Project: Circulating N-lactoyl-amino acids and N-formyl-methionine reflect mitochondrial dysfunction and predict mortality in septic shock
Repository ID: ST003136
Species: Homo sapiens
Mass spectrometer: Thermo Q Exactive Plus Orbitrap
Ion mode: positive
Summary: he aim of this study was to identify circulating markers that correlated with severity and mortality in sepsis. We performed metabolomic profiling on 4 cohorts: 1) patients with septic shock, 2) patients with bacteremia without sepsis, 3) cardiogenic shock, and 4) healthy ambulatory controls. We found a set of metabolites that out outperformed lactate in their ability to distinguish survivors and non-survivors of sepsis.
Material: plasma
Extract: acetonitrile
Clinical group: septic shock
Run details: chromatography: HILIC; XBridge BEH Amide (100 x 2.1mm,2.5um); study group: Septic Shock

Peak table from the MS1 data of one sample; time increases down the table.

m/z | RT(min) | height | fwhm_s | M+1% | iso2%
446.296 | 1.62 | 5.1e5 | 5 | - | -
77.949 | 1.62 | 4.8e5 | 5 | - | -
358.243 | 1.62 | 4.8e5 | 5 | - | -
513.319 | 1.62 | 4.6e5 | 3 | - | -
402.270 | 1.62 | 4.2e5 | 5 | - | -
420.311 | 1.62 | 4.0e5 | 3 | - | -
149.023 | 1.62 | 3.6e5 | 28 | - | -
826.543 | 1.62 | 3.4e5 | 6 | - | -
627.534 | 1.62 | 3.4e5 | 5 | - | -
275.128 | 1.62 | 3.1e5 | 6 | - | -
379.186 | 1.62 | 3.0e5 | 5 | - | -
424.136 | 1.62 | 3.0e5 | 6 | - | -
534.348 | 1.62 | 2.5e5 | 7 | - | -
416.285 | 1.62 | 2.3e5 | 5 | - | -
499.195 | 1.62 | 2.3e5 | 6 | - | -
879.703 | 1.62 | 2.2e5 | 16 | - | -
586.390 | 1.62 | 2.2e5 | 5 | - | -
85.028 | 1.62 | 2.2e5 | 8 | - | -
626.426 | 1.62 | 2.0e5 | 5 | - | -
87.734 | 1.62 | 1.3e5 | 7 | - | -
316.111 | 1.64 | 7.8e5 | 6 | - | -
596.270 | 1.64 | 6.2e5 | 5 | - | -
356.125 | 1.64 | 5.5e5 | 8 | - | -
506.360 | 1.64 | 5.1e5 | 8 | - | -
165.091 | 1.64 | 4.3e5 | 6 | - | -
552.402 | 1.64 | 4.0e5 | 3 | - | -
517.330 | 1.64 | 4.0e5 | 5 | - | -
366.191 | 1.64 | 3.5e5 | 5 | - | -
818.638 | 1.64 | 2.8e5 | 9 | - | -
464.283 | 1.64 | 2.5e5 | 9 | - | -
152.128 | 1.64 | 1.9e5 | 7 | - | -
817.625 | 1.64 | 1.5e5 | 8 | - | -
572.371 | 1.66 | 1.3e6 | 5 | 26 | -
80.049 | 1.66 | 7.9e5 | 45 | - | -
296.140 | 1.66 | 7.8e5 | 5 | - | -
392.279 | 1.66 | 6.4e5 | 6 | - | -
299.139 | 1.66 | 5.8e5 | 5 | - | -
307.140 | 1.67 | 7.7e5 | 3 | - | -
548.372 | 1.67 | 7.3e5 | 6 | 41 | -
358.295 | 1.67 | 6.5e5 | 5 | - | -
583.255 | 1.67 | 5.5e5 | 6 | - | -
270.054 | 1.67 | 3.9e5 | 12 | - | -
382.295 | 1.67 | 3.8e5 | 6 | - | -
179.128 | 1.67 | 2.7e5 | 13 | - | -
199.001 | 1.67 | 2.3e5 | 46 | - | -
331.141 | 1.67 | 1.8e5 | 22 | - | -
74.060 | 1.67 | 1.7e5 | 17 | - | -
125.000 | 1.69 | 7.9e5 | 17 | - | -
536.371 | 1.69 | 6.2e5 | 5 | - | -
580.409 | 1.69 | 4.6e5 | 5 | - | -
812.493 | 1.69 | 4.1e5 | 5 | - | -
438.321 | 1.69 | 3.5e5 | 5 | - | -
130.587 | 1.69 | 3.1e5 | 5 | - | -
566.321 | 1.69 | 3.0e5 | 5 | - | -
464.313 | 1.69 | 2.1e5 | 6 | - | -
114.037 | 1.71 | 1.3e6 | 6 | - | -
356.279 | 1.71 | 1.2e6 | 5 | 21 | -
705.229 | 1.71 | 1.2e6 | 6 | 33 | -
132.044 | 1.71 | 1.2e6 | 6 | - | -
542.323 | 1.71 | 1.2e6 | 6 | 34 | -
366.264 | 1.71 | 8.8e5 | 5 | - | -
104.107 | 1.71 | 8.5e5 | 6 | - | -
508.340 | 1.71 | 8.1e5 | 5 | 15 | -
528.310 | 1.71 | 8.1e5 | 5 | 30 | -
302.117 | 1.71 | 7.6e5 | 3 | - | -
510.393 | 1.71 | 5.1e5 | 5 | 44 | -
302.215 | 1.71 | 4.1e5 | 5 | - | -
490.176 | 1.71 | 3.0e5 | 3 | - | -
133.797 | 1.71 | 2.8e5 | 5 | - | -
409.152 | 1.71 | 2.8e5 | 5 | - | -
578.392 | 1.71 | 2.5e5 | 5 | - | -
130.083 | 1.71 | 2.3e5 | 5 | - | -
104.105 | 1.71 | 2.3e5 | 8 | - | -
504.344 | 1.71 | 2.0e5 | 6 | - | -
394.126 | 1.71 | 1.2e5 | 12 | - | -
407.137 | 1.73 | 8.2e5 | 6 | - | -
143.077 | 1.73 | 8.1e5 | 12 | - | -
991.672 | 1.73 | 7.2e5 | 5 | - | -
554.393 | 1.73 | 4.8e5 | 6 | - | -
371.164 | 1.73 | 4.6e5 | 5 | - | -
124.083 | 1.73 | 3.3e5 | 5 | - | -
504.308 | 1.73 | 3.0e5 | 5 | - | -
143.086 | 1.73 | 2.8e5 | 6 | - | -
442.352 | 1.73 | 2.6e5 | 5 | - | -
534.295 | 1.73 | 2.5e5 | 7 | - | -
786.477 | 1.73 | 2.4e5 | 5 | - | -
265.204 | 1.75 | 1.4e6 | 30 | - | -
409.134 | 1.75 | 3.4e5 | 5 | - | -
132.102 | 1.75 | 1.8e5 | 10 | - | -
325.139 | 1.75 | 1.2e5 | 9 | - | -
370.188 | 1.77 | 1.4e6 | 6 | 17 | -
829.298 | 1.77 | 1.1e6 | 8 | 48 | 19
357.193 | 1.77 | 5.5e5 | 6 | - | -
623.263 | 1.77 | 4.5e5 | 5 | - | -
270.125 | 1.77 | 3.9e5 | 8 | - | -
330.264 | 1.77 | 3.4e5 | 8 | - | -
200.996 | 1.77 | 9.9e4 | 19 | - | -
111.008 | 1.77 | 8.7e4 | 14 | - | -
427.361 | 1.79 | 8.1e5 | 7 | - | -
310.120 | 1.79 | 6.1e5 | 9 | - | -
